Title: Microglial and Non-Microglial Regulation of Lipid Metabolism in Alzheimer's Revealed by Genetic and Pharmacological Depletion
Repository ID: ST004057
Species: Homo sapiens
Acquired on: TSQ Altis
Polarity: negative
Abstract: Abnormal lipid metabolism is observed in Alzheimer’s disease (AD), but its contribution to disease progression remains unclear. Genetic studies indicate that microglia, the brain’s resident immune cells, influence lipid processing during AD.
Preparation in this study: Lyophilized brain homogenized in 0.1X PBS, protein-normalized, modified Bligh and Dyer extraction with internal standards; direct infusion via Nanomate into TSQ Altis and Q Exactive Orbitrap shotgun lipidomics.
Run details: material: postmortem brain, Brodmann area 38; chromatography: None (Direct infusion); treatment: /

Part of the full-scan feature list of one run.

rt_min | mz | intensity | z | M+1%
0.63 | 650.5 | 6.7e4 | - | -
0.63 | 899.1 | 5.9e4 | - | -
0.63 | 978.4 | 5.6e4 | - | -
0.63 | 969.2 | 4.3e4 | - | -
0.64 | 918.7 | 1.4e5 | - | -
0.64 | 648.7 | 7.7e4 | - | -
0.64 | 996.3 | 4.8e4 | - | -
0.65 | 759.4 | 1.2e5 | - | -
0.65 | 671.6 | 1.0e5 | - | -
0.65 | 656.6 | 9.7e4 | - | -
0.65 | 621.0 | 9.2e4 | - | -
0.65 | 638.9 | 8.5e4 | - | -
0.65 | 635.1 | 8.3e4 | - | -
0.65 | 631.8 | 8.1e4 | - | -
0.65 | 954.5 | 7.5e4 | - | -
0.65 | 616.4 | 5.9e4 | - | -
0.65 | 987.9 | 5.5e4 | - | -
0.67 | 756.9 | 1.1e5 | - | -
0.67 | 994.4 | 5.9e4 | - | -
0.67 | 991.2 | 5.2e4 | - | -
0.68 | 721.9 | 1.1e5 | - | -
0.68 | 630.8 | 1.0e5 | - | -
0.68 | 638.1 | 9.8e4 | - | -
0.68 | 674.8 | 8.6e4 | - | -
0.68 | 647.1 | 8.3e4 | - | -
0.68 | 644.5 | 5.3e4 | - | -
0.68 | 642.2 | 5.2e4 | - | -
0.69 | 732.4 | 1.1e5 | - | -
0.69 | 713.6 | 1.0e5 | - | -
0.69 | 629.1 | 9.3e4 | - | -
0.69 | 961.9 | 7.9e4 | - | -
0.69 | 645.3 | 6.2e4 | - | -
0.69 | 955.3 | 6.2e4 | - | -
0.69 | 946.6 | 6.1e4 | - | -
0.69 | 980.4 | 5.5e4 | - | -
0.71 | 932.0 | 1.1e5 | - | -
0.71 | 900.8 | 7.7e4 | - | -
0.71 | 952.8 | 7.4e4 | - | -
0.71 | 985.3 | 6.5e4 | - | -
0.71 | 653.7 | 6.5e4 | - | -
0.71 | 989.4 | 5.8e4 | - | -
0.71 | 856.2 | 5.0e4 | - | -
0.72 | 643.9 | 9.1e4 | - | -
0.72 | 664.2 | 8.4e4 | - | -
0.72 | 654.8 | 7.0e4 | - | -
0.73 | 804.0 | 1.2e5 | - | -
0.73 | 828.1 | 1.0e5 | - | -
0.73 | 608.5 | 9.7e4 | - | -
0.73 | 915.7 | 9.7e4 | - | -
0.73 | 615.1 | 9.3e4 | - | -
0.73 | 651.4 | 8.8e4 | - | -
0.73 | 680.9 | 8.7e4 | - | -
0.73 | 633.9 | 8.4e4 | - | -
0.73 | 871.4 | 7.5e4 | - | -
0.73 | 910.9 | 7.4e4 | - | -
0.73 | 969.5 | 7.4e4 | 1 | 69
0.75 | 635.6 | 9.0e4 | - | -
0.75 | 913.9 | 7.6e4 | - | -
0.75 | 898.3 | 5.7e4 | - | -
0.75 | 999.4 | 4.5e4 | - | -
0.76 | 604.9 | 9.7e4 | - | -
0.76 | 663.5 | 7.6e4 | - | -
0.76 | 667.3 | 7.2e4 | - | -
0.78 | 761.8 | 1.4e5 | - | -
0.78 | 674.4 | 9.7e4 | - | -
0.78 | 625.0 | 8.1e4 | - | -
0.78 | 953.4 | 5.5e4 | - | -
0.78 | 956.0 | 5.4e4 | - | -
0.78 | 960.2 | 4.9e4 | - | -
0.79 | 759.6 | 1.4e5 | - | -
0.79 | 801.6 | 1.2e5 | - | -
0.79 | 757.4 | 1.1e5 | - | -
0.79 | 733.4 | 8.6e4 | - | -
0.79 | 704.2 | 7.6e4 | - | -
0.79 | 929.9 | 6.7e4 | - | -
0.79 | 618.2 | 6.7e4 | - | -
0.79 | 969.2 | 3.9e4 | - | -
0.80 | 902.5 | 1.5e5 | - | -
0.80 | 712.5 | 1.2e5 | - | -
0.80 | 699.7 | 1.2e5 | - | -
0.80 | 682.2 | 1.0e5 | - | -
0.80 | 670.6 | 8.4e4 | - | -
0.80 | 800.1 | 7.3e4 | - | -
0.80 | 652.5 | 7.1e4 | - | -
0.80 | 985.5 | 5.9e4 | - | -
0.82 | 714.5 | 1.4e5 | - | -
0.82 | 918.6 | 1.2e5 | - | -
0.82 | 938.7 | 7.8e4 | 1 | 68
0.82 | 914.4 | 6.9e4 | - | -
0.82 | 899.8 | 6.4e4 | - | -
0.82 | 978.2 | 6.2e4 | - | -
0.82 | 976.3 | 5.3e4 | - | -
0.82 | 970.2 | 4.1e4 | - | -
0.83 | 964.6 | 8.3e4 | - | -
0.84 | 871.8 | 8.4e4 | - | -
0.84 | 638.4 | 8.0e4 | - | -
0.84 | 657.0 | 6.0e4 | - | -
0.84 | 936.6 | 5.9e4 | - | -
0.84 | 998.6 | 4.6e4 | - | -
0.84 | 995.8 | 4.5e4 | - | -
0.84 | 981.9 | 3.9e4 | - | -
0.86 | 696.7 | 9.6e4 | - | -
0.86 | 980.5 | 5.5e4 | - | -
0.86 | 969.7 | 4.8e4 | - | -
0.87 | 734.5 | 9.9e4 | - | -
0.87 | 771.4 | 9.7e4 | - | -
0.87 | 943.2 | 7.9e4 | - | -
0.87 | 642.1 | 7.8e4 | - | -
0.87 | 611.2 | 7.3e4 | - | -
0.87 | 954.8 | 7.0e4 | - | -
0.87 | 931.7 | 6.4e4 | - | -
0.88 | 855.7 | 8.6e4 | - | -
0.90 | 948.0 | 4.8e4 | - | -
0.91 | 713.2 | 1.2e5 | - | -
0.91 | 735.3 | 8.9e4 | - | -
0.91 | 988.9 | 4.8e4 | - | -
0.92 | 759.1 | 1.4e5 | - | -
0.92 | 827.4 | 8.3e4 | - | -
